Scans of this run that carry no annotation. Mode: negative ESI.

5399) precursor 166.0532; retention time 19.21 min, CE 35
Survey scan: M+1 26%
vs (above 50% of base peak): 166.054. s (20-50%): 79.956. m (5-20%): 82.040 97.040 124.051. w (below 5%): 74.993 80.964 81.045 123.055 139.051.

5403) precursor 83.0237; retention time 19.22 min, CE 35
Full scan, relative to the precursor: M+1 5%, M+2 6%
vs (above 50% of base peak): 83.024. w (below 5%): 65.013 65.997.

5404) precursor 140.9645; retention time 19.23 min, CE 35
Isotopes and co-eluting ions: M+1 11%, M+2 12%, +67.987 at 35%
vs (above 50% of base peak): 74.993. m (5-20%): 63.961.

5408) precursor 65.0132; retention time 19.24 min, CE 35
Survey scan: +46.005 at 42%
vs (above 50% of base peak): 65.013. w (below 5%): 64.005 64.969.

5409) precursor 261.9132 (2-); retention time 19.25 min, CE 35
vs (above 50% of base peak): 257.928 261.913. s (20-50%): 74.993 224.942 235.934 244.939 248.924 258.430 270.919. m (5-20%): 231.949.

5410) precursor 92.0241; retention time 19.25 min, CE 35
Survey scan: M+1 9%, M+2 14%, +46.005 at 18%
vs (above 50% of base peak): 65.013 92.024. m (5-20%): 50.002. w (below 5%): 51.006.

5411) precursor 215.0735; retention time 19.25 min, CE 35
vs (above 50% of base peak): 215.074. s (20-50%): 66.965 148.961. m (5-20%): 65.957 144.008 147.100 149.115. w (below 5%): 142.996 144.000 174.940.

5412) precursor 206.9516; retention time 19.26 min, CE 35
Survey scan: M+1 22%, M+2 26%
vs (above 50% of base peak): 206.952. m (5-20%): 132.983. w (below 5%): 74.993.

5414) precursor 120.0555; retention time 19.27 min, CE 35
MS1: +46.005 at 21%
vs (above 50% of base peak): 120.056. m (5-20%): 94.992. w (below 5%): 65.013 65.997 69.909 72.953 79.029 93.008 105.032.

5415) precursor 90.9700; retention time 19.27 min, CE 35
vs (above 50% of base peak): 90.970. m (5-20%): 50.002 74.990. w (below 5%): 59.966 67.057 72.938.

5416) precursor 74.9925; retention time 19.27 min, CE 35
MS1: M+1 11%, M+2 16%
vs (above 50% of base peak): 74.993.

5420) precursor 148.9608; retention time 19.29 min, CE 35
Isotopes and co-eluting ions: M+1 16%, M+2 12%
vs (above 50% of base peak): 74.993 148.961. w (below 5%): 75.993 106.040.

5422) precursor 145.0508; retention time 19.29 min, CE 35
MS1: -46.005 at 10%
vs (above 50% of base peak): 118.040. s (20-50%): 145.051. m (5-20%): 65.013 77.013. w (below 5%): 64.018 69.910 88.104 106.999 111.903 125.850.

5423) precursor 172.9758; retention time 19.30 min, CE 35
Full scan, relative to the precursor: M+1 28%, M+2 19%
vs (above 50% of base peak): 74.993 131.082 132.983 172.976. m (5-20%): 90.970 132.056 146.035 154.947 154.959. w (below 5%): 65.013.

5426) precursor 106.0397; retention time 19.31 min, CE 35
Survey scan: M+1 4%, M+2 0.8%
vs (above 50% of base peak): 106.040. m (5-20%): 64.018 65.013. w (below 5%): 79.029.

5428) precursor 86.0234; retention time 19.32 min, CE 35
vs (above 50% of base peak): 86.023. m (5-20%): 66.941. w (below 5%): 66.894 66.919.

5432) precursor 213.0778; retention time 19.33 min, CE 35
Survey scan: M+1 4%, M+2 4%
vs (above 50% of base peak): 213.078. s (20-50%): 64.969. m (5-20%): 63.961 147.100 149.116. w (below 5%): 92.049 93.053 136.043 141.001 142.004.

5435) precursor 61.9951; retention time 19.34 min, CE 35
vs (above 50% of base peak): 61.987. s (20-50%): 61.995. w (below 5%): 60.992.

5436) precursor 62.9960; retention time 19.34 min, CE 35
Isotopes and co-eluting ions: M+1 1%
vs (above 50% of base peak): 62.996. w (below 5%): 60.992.

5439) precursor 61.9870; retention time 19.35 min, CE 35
vs (above 50% of base peak): 61.987. s (20-50%): 61.995. w (below 5%): 60.992.

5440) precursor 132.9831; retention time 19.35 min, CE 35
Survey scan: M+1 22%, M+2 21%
vs (above 50% of base peak): 132.983. m (5-20%): 74.992. w (below 5%): 65.013 67.029 82.040 91.029 92.032 93.000 105.045 106.040.

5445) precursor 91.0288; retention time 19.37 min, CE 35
vs (above 50% of base peak): 91.029. s (20-50%): 74.990. m (5-20%): 50.002. w (below 5%): 59.966 64.018.

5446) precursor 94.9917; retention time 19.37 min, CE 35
vs (above 50% of base peak): 76.969. s (20-50%): 94.992. w (below 5%): 68.013.

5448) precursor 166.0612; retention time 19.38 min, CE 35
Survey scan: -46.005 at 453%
vs (above 50% of base peak): 79.956. m (5-20%): 74.993 80.964 81.045 82.040 97.039 123.056 124.050 139.050. w (below 5%): 109.040.

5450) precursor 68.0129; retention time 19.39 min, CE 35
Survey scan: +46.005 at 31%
vs (above 50% of base peak): 68.013. s (20-50%): 50.002. w (below 5%): 65.997.

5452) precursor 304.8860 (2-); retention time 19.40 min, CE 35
vs (above 50% of base peak): 269.902. s (20-50%): 217.283 264.943 265.929 270.402 278.918 279.418 282.908 291.896. m (5-20%): 295.897.

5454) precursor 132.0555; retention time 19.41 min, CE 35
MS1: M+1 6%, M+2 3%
vs (above 50% of base peak): 67.029 91.029 132.056. s (20-50%): 81.045 105.045. m (5-20%): 64.018 65.013 74.993. w (below 5%): 50.002 106.040.

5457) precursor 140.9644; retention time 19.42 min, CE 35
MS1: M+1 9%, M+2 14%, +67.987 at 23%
vs (above 50% of base peak): 74.993. w (below 5%): 63.961 99.055 140.965.

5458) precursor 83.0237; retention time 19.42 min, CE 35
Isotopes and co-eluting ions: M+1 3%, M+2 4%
vs (above 50% of base peak): 83.024. w (below 5%): 56.000 65.013.

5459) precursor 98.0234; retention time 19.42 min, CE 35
vs (above 50% of base peak): 98.023. w (below 5%): 66.009 67.078 68.026 69.930 70.029 80.013 81.032 82.066 96.105.

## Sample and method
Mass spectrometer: Q Exactive
Dose: 90 nM
Time: 0 hours
Latitude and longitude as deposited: 48.15 N, 123.01 W
Material: marine particulate matter on filter
Method: HILIC negative mode DDA
Setting: Puget Sound seawater, 8 m depth, summer
Treatment: 13C7,15N-labelled homarine
Data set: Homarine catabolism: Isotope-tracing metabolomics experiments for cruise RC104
